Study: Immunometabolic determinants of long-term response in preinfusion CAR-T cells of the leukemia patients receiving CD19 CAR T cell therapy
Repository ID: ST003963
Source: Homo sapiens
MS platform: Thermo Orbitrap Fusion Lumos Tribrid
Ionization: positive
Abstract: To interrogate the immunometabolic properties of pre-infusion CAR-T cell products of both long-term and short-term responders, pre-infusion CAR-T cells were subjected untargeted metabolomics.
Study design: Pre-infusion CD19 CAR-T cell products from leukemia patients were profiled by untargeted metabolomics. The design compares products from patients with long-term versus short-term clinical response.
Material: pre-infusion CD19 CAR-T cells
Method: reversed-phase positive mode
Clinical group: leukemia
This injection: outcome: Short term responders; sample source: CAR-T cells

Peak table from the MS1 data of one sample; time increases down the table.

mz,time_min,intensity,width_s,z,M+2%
113.1073,0.03,1.1e6,3,-,-
177.0399,0.05,1.3e6,6,-,-
131.1178,0.05,1.1e6,2,-,-
113.0344,0.05,7.2e5,2,-,-
130.0498,0.05,5.3e5,2,-,-
123.1168,0.06,8.6e5,3,-,-
127.0865,0.06,7.6e5,3,-,-
149.0598,0.06,7.0e5,11,-,-
113.0708,0.06,4.8e5,3,-,-
371.1289,0.06,4.5e5,8,-,-
131.0815,0.06,4.3e5,11,-,-
139.0389,0.06,4.1e5,11,-,-
284.0304,0.06,2.8e5,5,-,-
116.1069,0.06,2.4e5,12,-,-
171.1379,0.07,1.2e6,32,-,-
169.0346,0.07,1.2e6,8,-,-
127.0753,0.07,9.1e5,17,-,-
129.1022,0.07,7.4e5,11,-,-
150.0445,0.07,5.3e5,11,-,-
164.0566,0.07,3.9e5,28,-,-
129.0546,0.07,3.9e5,48,-,-
165.0910,0.07,3.9e5,46,-,-
371.1236,0.07,3.0e5,6,-,-
121.0841,0.07,1.6e5,9,-,-
371.0658,0.07,1.5e5,3,-,-
151.0242,0.08,1.3e6,8,-,-
139.1117,0.08,1.1e6,8,-,-
268.9784,0.08,8.8e5,5,-,-
127.0389,0.08,7.5e5,12,-,-
127.0502,0.08,4.9e5,46,-,-
144.0656,0.08,4.3e5,50,-,-
147.1129,0.08,4.0e5,11,-,-
138.0661,0.08,2.9e5,10,-,-
115.0574,0.08,2.7e5,24,-,-
169.0523,0.08,2.2e5,11,-,-
157.1335,0.08,1.7e5,8,-,-
244.2456,0.08,1.6e5,5,-,-
102.0549,0.12,1.6e5,47,-,-
124.0523,0.15,1.5e6,7,-,-
113.1073,0.15,1.4e6,5,-,-
127.0866,0.15,1.3e6,10,-,-
114.0549,0.15,9.0e5,9,-,-
125.0961,0.15,8.5e5,29,-,-
115.0865,0.15,6.6e5,49,-,-
157.0971,0.15,5.9e5,49,-,-
169.0859,0.15,5.0e5,49,-,-
125.0363,0.15,4.5e5,8,-,-
116.0705,0.15,4.1e5,49,-,-
178.2849,0.15,3.5e5,4,-,-
201.1234,0.15,3.1e5,48,-,-
136.0756,0.15,2.8e5,27,-,-
137.0709,0.15,2.7e5,10,-,-
138.9688,0.15,2.5e5,11,-,-
108.0444,0.15,2.4e5,47,-,-
136.9708,0.15,2.3e5,12,-,-
159.1016,0.15,1.6e5,30,-,-
173.0808,0.16,1.6e5,28,-,-
131.0523,0.19,7.6e5,6,-,-
139.0501,0.19,5.9e5,28,-,-
184.9857,0.19,4.2e5,9,-,-
161.9695,0.19,2.7e5,10,-,-
143.9590,0.19,2.6e5,21,-,-
199.0965,0.19,2.0e5,48,-,-
143.0886,0.21,1.8e5,32,-,-
202.0888,0.22,2.4e5,15,-,-
115.0753,0.23,7.6e5,2,-,-
122.0601,0.23,2.3e5,47,-,-
173.1284,0.24,6.6e5,48,-,-
125.0363,0.24,4.1e5,4,-,-
154.0863,0.24,2.1e5,4,-,-
112.0505,0.26,1.5e5,46,-,-
127.0866,0.27,1.0e6,6,-,-
114.0549,0.27,9.3e5,9,-,-
139.0753,0.27,9.2e5,32,-,-
109.1011,0.27,8.9e5,25,-,-
129.0658,0.27,8.5e5,16,-,-
130.0498,0.27,8.5e5,4,-,-
139.1117,0.27,7.8e5,11,-,-
171.0763,0.27,7.4e5,48,-,-
115.0753,0.27,7.1e5,20,-,-
195.1380,0.27,6.8e5,48,-,-
126.0549,0.27,6.7e5,36,-,-
113.0709,0.27,6.6e5,46,-,-
155.0815,0.27,6.4e5,48,-,-
115.0501,0.27,6.3e5,5,-,-
185.0922,0.27,4.9e5,49,-,-
125.0363,0.27,4.8e5,6,-,-
173.0920,0.27,4.8e5,48,-,-
143.0703,0.27,4.7e5,49,-,-
172.9771,0.27,4.6e5,38,-,-
181.1224,0.27,4.5e5,46,-,-
113.0233,0.27,4.4e5,49,-,-
171.1015,0.27,3.6e5,48,-,-
116.0526,0.27,3.2e5,42,-,-
145.1336,0.27,3.1e5,37,-,-
131.9742,0.27,2.8e5,12,-,-
213.1485,0.27,2.8e5,48,-,-
176.9720,0.27,2.6e5,39,-,-
160.0604,0.27,2.5e5,47,-,-
161.0920,0.27,2.2e5,48,-,-
201.0871,0.27,2.0e5,47,-,-
169.0971,0.27,1.9e5,47,-,-
171.1127,0.27,1.8e5,15,-,-
227.1279,0.27,1.5e5,42,-,-
163.1328,0.27,1.5e5,44,-,-
132.0035,0.28,1.8e5,37,-,-
177.9561,0.28,1.7e5,20,-,-
156.9660,0.30,2.5e5,38,-,-
137.1324,0.31,9.5e5,5,-,-
123.1168,0.31,5.0e5,3,-,-
187.1078,0.31,4.1e5,47,-,-
200.1727,0.31,3.9e5,43,-,-
117.0546,0.31,2.3e5,49,-,-
138.0661,0.31,2.0e5,13,-,-
118.0498,0.31,1.6e5,47,-,-
473.4400,0.31,1.5e5,5,-,-
135.9453,0.32,6.4e5,8,-,-
125.0597,0.32,6.2e5,30,-,-
183.1017,0.32,3.2e5,48,-,-
242.2016,0.32,2.7e5,39,-,-
137.0709,0.32,2.2e5,33,-,-
129.0730,0.32,1.9e5,47,-,-
150.0550,0.32,1.5e5,43,-,-
127.0753,0.33,6.3e5,29,-,-
150.0142,0.33,1.6e5,37,-,-
141.0658,0.34,1.1e6,49,-,-
197.1537,0.34,7.0e5,48,-,-
129.0910,0.34,6.6e5,16,-,-
157.0859,0.34,4.9e5,42,-,-
112.0392,0.34,3.6e5,49,-,-
183.0765,0.34,2.3e5,47,-,-
137.0790,0.34,2.0e5,48,-,-
168.0654,0.34,1.8e5,48,-,-
137.1324,0.35,1.0e6,8,-,-
131.0522,0.35,6.4e5,4,-,-
138.0549,0.35,3.5e5,48,-,-
199.1329,0.35,1.9e5,34,-,-
163.0502,0.35,1.7e5,22,-,-
104.0706,0.35,1.5e5,45,-,-
130.0498,0.36,8.5e5,9,-,-
127.0866,0.36,8.0e5,30,-,-
159.0652,0.36,2.0e5,47,-,-
144.0849,0.36,1.8e5,30,-,-
169.0607,0.37,2.3e5,46,-,-
329.0053,0.38,5.8e5,50,-,-
145.0972,0.38,3.5e5,49,-,-
131.0702,0.38,1.6e5,43,-,-
124.0393,0.39,8.2e5,48,-,-
111.0552,0.39,5.4e5,49,-,-
110.0600,0.39,2.7e5,47,-,-
136.0215,0.39,1.9e5,30,-,-
151.0502,0.39,1.8e5,49,-,-
171.1491,0.40,2.4e5,44,-,-
213.1849,0.40,2.2e5,48,-,-
255.2319,0.40,1.8e5,47,-,-
125.0233,0.40,1.5e5,33,-,-
139.9821,0.41,1.1e6,36,-,-
113.0345,0.41,8.8e5,28,-,-
139.1117,0.41,6.1e5,27,-,-
268.1041,0.41,2.3e5,48,-,-
167.0815,0.41,1.8e5,46,-,-
186.9564,0.42,9.3e5,42,-,-
114.0549,0.42,7.7e5,5,-,-
132.0655,0.42,5.7e5,48,-,-
167.0895,0.42,2.0e5,40,-,-
178.0724,0.43,1.5e5,47,-,-
126.1365,0.44,1.5e5,46,-,-
145.0680,0.45,8.2e5,49,-,-
131.0522,0.45,6.7e5,5,-,-
115.0501,0.45,6.1e5,33,-,-
389.1118,0.45,6.0e5,47,1,-
125.0363,0.45,5.0e5,13,-,-
143.0339,0.45,2.8e5,37,-,-
227.2007,0.45,1.8e5,47,-,-
158.0811,0.46,2.3e5,49,-,-
137.1324,0.47,9.7e5,3,-,-
135.9453,0.47,7.6e5,11,-,-
129.0658,0.47,7.2e5,13,-,-
371.0793,0.48,3.5e5,43,-,-
257.1932,0.48,2.7e5,48,-,-
120.0556,0.49,1.9e5,35,-,-
371.1368,0.50,1.6e5,21,-,-
137.1324,0.52,1.1e6,4,-,-
130.0498,0.52,7.6e5,8,-,-
131.0522,0.54,6.2e5,8,-,-
145.0496,0.54,4.4e5,39,-,-
371.1236,0.54,3.1e5,36,-,-
536.1654,0.55,3.7e5,36,-,-
270.2423,0.55,2.4e5,36,-,-
160.1161,0.56,1.8e5,47,-,-
473.4442,0.56,1.7e5,19,-,-
241.2164,0.57,1.7e5,35,-,-
269.9778,0.58,1.7e5,43,-,-
207.0315,0.58,1.6e5,26,-,-
246.2329,0.60,2.9e5,34,-,-
125.0363,0.61,4.8e5,4,-,-
610.1839,0.61,2.0e5,38,-,-
286.9890,0.61,2.0e5,43,-,-
137.1324,0.62,9.6e5,4,-,-
462.1467,0.62,3.0e5,37,-,-
163.9402,0.63,5.1e5,34,-,-
113.0345,0.64,9.0e5,13,-,-
113.9636,0.65,1.4e6,17,-,-
114.0549,0.65,7.9e5,15,-,-
130.0498,0.65,7.6e5,2,-,-
122.0192,0.65,2.0e5,38,-,-
195.1227,0.65,1.5e5,36,-,-
171.0652,0.65,1.5e5,48,-,-
137.1324,0.68,1.0e6,5,-,-
131.0522,0.68,6.0e5,2,-,-
123.1167,0.68,3.4e5,2,-,-
235.1694,0.68,3.3e5,37,-,-
537.1659,0.68,2.2e5,32,-,-
113.1072,0.69,8.2e5,8,1,-
129.0658,0.69,7.2e5,4,-,-
139.0501,0.69,4.9e5,22,-,-
130.0498,0.70,8.5e5,12,-,-
170.0811,0.70,4.6e5,48,-,-
174.0761,0.70,1.7e5,47,-,-
213.9226,0.70,1.6e5,21,-,-
107.9504,0.71,2.7e5,36,-,-
136.9531,0.71,2.5e5,42,-,-
178.2819,0.71,2.0e5,6,-,-
125.0364,0.72,5.7e5,14,-,-
131.0522,0.72,5.5e5,11,-,-
116.9661,0.74,4.9e5,36,-,-
111.0088,0.74,4.3e5,2,-,-
129.0658,0.75,6.4e5,8,-,-
138.0661,0.75,1.8e5,11,-,-
123.1168,0.76,3.8e5,9,-,-
178.2838,0.77,4.0e5,12,-,-
146.1652,0.77,3.5e5,8,-,-
184.9697,0.77,3.1e5,7,-,-
158.0117,0.77,2.5e5,5,-,-
128.0129,0.77,2.0e5,5,-,-
102.9702,0.78,1.3e6,4,-,-
107.0008,0.78,1.1e6,3,-,-
472.4437,0.78,9.8e5,34,-,-
239.9667,0.78,3.3e5,6,-,-
147.0307,0.78,2.4e5,6,-,-
198.9399,0.78,1.7e5,5,-,-
216.0004,0.78,1.6e5,4,-,-
143.9969,0.79,1.2e6,7,-,-
216.9506,0.79,1.2e6,6,1,16
241.9997,0.79,1.1e6,5,1,37
147.0139,0.79,3.6e5,6,-,-
169.0458,0.79,3.1e5,6,-,-
114.0035,0.79,2.9e5,6,-,-
128.0248,0.79,2.8e5,5,-,-
261.0055,0.79,2.6e5,5,-,-
115.0113,0.79,2.6e5,6,-,-
174.0247,0.79,2.5e5,5,-,-
148.0274,0.79,2.5e5,6,-,-
167.0128,0.79,2.2e5,4,-,-
171.0138,0.79,2.0e5,6,-,-
149.0347,0.79,1.5e5,47,-,-
223.9891,0.80,9.4e5,6,-,-
113.0345,0.80,8.0e5,8,-,-
118.9426,0.80,6.3e5,34,-,-
147.0251,0.80,4.8e5,6,-,-
123.0403,0.80,2.9e5,6,-,-
229.0016,0.81,4.8e5,30,-,-
170.0298,0.81,2.9e5,5,-,-
124.0243,0.81,2.6e5,5,-,-
225.9868,0.81,2.4e5,5,-,-
159.0138,0.81,2.3e5,6,-,-
232.9229,0.81,2.1e5,6,-,-
249.9258,0.81,2.0e5,6,-,-
242.9947,0.81,2.0e5,4,-,-
207.9855,0.81,1.9e5,7,-,-
227.0398,0.81,1.7e5,23,-,-
242.9476,0.81,1.6e5,5,-,-
101.0251,0.81,1.5e5,5,-,-
155.0302,0.81,1.5e5,5,-,-
158.0028,0.82,1.3e6,5,-,-
102.9702,0.82,1.3e6,4,-,-
118.0862,0.82,1.3e6,3,-,-
100.0243,0.82,9.4e5,5,-,-
135.9453,0.82,8.5e5,15,-,-
130.0079,0.82,8.0e5,5,-,-
114.9875,0.82,6.0e5,6,-,-
142.0349,0.82,5.1e5,6,-,-
286.9586,0.82,3.8e5,5,-,-
153.0659,0.82,3.3e5,48,-,-
120.9808,0.82,3.1e5,6,-,-
148.9760,0.82,3.0e5,6,-,-
234.9613,0.82,3.0e5,5,-,-
106.9919,0.82,2.8e5,5,-,-
123.0138,0.82,2.5e5,6,-,-
134.9868,0.82,2.4e5,5,-,-
119.0189,0.82,2.4e5,5,-,-
148.0185,0.82,2.4e5,5,-,-
152.0388,0.82,2.4e5,6,-,-
255.9389,0.82,2.3e5,6,-,-
161.0294,0.82,2.2e5,5,-,-
102.0219,0.82,2.2e5,6,-,-
129.0144,0.82,2.2e5,5,-,-
226.0425,0.82,2.1e5,7,-,-
192.9775,0.82,2.0e5,4,-,-
288.9555,0.82,1.9e5,5,-,-
110.0127,0.82,1.7e5,4,-,-
144.0142,0.82,1.5e5,4,-,-
227.2191,0.83,9.2e5,34,1,-
120.0236,0.83,3.3e5,6,-,-
102.0130,0.83,2.1e5,6,-,-
109.9786,0.83,1.9e5,3,-,-
473.4388,0.83,1.9e5,5,-,-
118.0349,0.83,1.6e5,6,-,-
149.9528,0.83,1.6e5,7,-,-
118.9839,0.83,1.5e5,4,-,-
182.9025,0.83,4.8e5,5,-,-
232.9286,0.83,1.7e5,5,-,-
318.9376,0.84,1.2e6,2,-,-
386.9250,0.85,1.1e6,2,-,-
590.8868,0.85,9.4e5,2,-,-
268.9610,0.85,4.6e5,2,-,-
220.9346,0.86,1.4e6,3,-,-
628.8584,0.86,1.3e6,3,-,-
492.8840,0.86,1.2e6,3,-,-
560.8713,0.86,1.2e6,3,-,-
356.9092,0.86,1.1e6,3,-,-
790.8427,0.86,5.7e5,2,-,-
858.8285,0.86,4.7e5,2,-,-
963.8156,0.87,1.5e6,3,-,-
764.8335,0.87,1.4e6,3,-,-
827.8418,0.87,1.4e6,3,-,-
696.8464,0.87,1.4e6,3,-,-
832.8207,0.87,1.4e6,3,-,-
657.8729,0.87,1.4e6,3,1,-
903.8152,0.87,1.3e6,2,1,-
869.8220,0.87,1.2e6,3,-,-
623.8790,0.87,1.2e6,3,-,-
699.8543,0.87,1.1e6,3,-,-
900.8080,0.87,1.1e6,3,-,-
1031.8016,0.87,1.1e6,3,-,-
767.8414,0.87,1.1e6,3,-,-
733.8482,0.87,1.0e6,3,-,-
937.8102,0.87,1.0e6,2,-,-
631.8674,0.87,9.9e5,2,-,-
665.8606,0.87,9.9e5,2,-,-
801.8356,0.87,9.8e5,3,-,-
835.8294,0.87,9.7e5,3,-,-
862.3363,0.87,7.0e5,2,-,-
968.7950,0.87,7.0e5,2,-,-
589.8855,0.87,5.6e5,2,-,-
964.3170,0.87,4.7e5,2,-,-
304.8948,0.87,4.6e5,3,-,-
1020.8057,0.88,1.4e6,5,-,-
971.8030,0.88,9.2e5,3,1,-
1167.7750,0.88,8.1e5,2,-,-
1099.7883,0.88,8.0e5,3,-,-
1039.7905,0.88,6.7e5,3,-,-
760.3553,0.88,6.5e5,3,-,-
179.0680,0.88,5.6e5,3,-,-
1036.7821,0.88,5.5e5,3,-,-
140.0681,0.89,1.4e6,5,-,-
1269.7575,0.89,9.5e5,3,-,-
1005.7961,0.89,8.7e5,2,-,-
1063.7941,0.89,7.6e5,3,-,-
193.1199,0.89,6.0e5,3,-,-
1107.7790,0.89,5.4e5,3,-,-
1201.7697,0.90,1.4e6,3,-,-
1224.0986,0.90,1.4e6,3,-,-
1119.2755,0.90,1.2e6,2,-,-
1121.4367,0.90,1.0e6,2,-,-
472.9021,0.90,1.0e6,4,-,-
1156.7799,0.90,9.7e5,4,-,-
281.1908,0.90,9.3e5,6,-,-
1297.7422,0.90,8.1e5,2,-,-
1030.7886,0.90,7.9e5,2,-,-
859.8319,0.90,6.7e5,3,-,-
209.1148,0.90,5.4e5,3,-,-
1247.0966,0.91,1.5e6,2,-,-
952.4849,0.91,1.5e6,2,-,-
244.9236,0.91,1.5e6,4,-,-
1383.2385,0.91,1.4e6,2,-,-
975.1477,0.91,1.4e6,2,-,-
532.8952,0.91,1.4e6,3,-,-
788.8268,0.91,1.3e6,2,-,-
1051.7888,0.91,1.2e6,3,-,-
1337.4093,0.91,1.2e6,3,-,-
1189.4233,0.91,1.1e6,2,-,-
1207.4284,0.91,1.1e6,2,-,-
448.8871,0.91,1.1e6,3,-,-
927.8199,0.91,1.0e6,4,-,-
1410.7207,0.91,1.0e6,2,-,-
1048.7921,0.91,1.0e6,2,-,-
108.3122,0.91,8.8e5,3,-,-
541.1213,0.93,9.9e5,6,-,-
185.0422,0.93,9.0e5,7,-,-
154.0475,0.93,9.0e5,7,-,-
202.0886,0.94,8.7e5,5,-,-
235.1307,0.95,8.0e5,6,-,-
181.0948,0.95,7.7e5,6,-,-
348.9901,0.95,7.6e5,6,-,-
169.9857,0.97,1.4e6,3,-,-
403.0290,0.97,1.3e6,2,-,-
344.8446,0.97,1.2e6,3,-,-
284.8413,0.97,1.2e6,2,-,-
424.7852,0.97,1.2e6,3,-,-
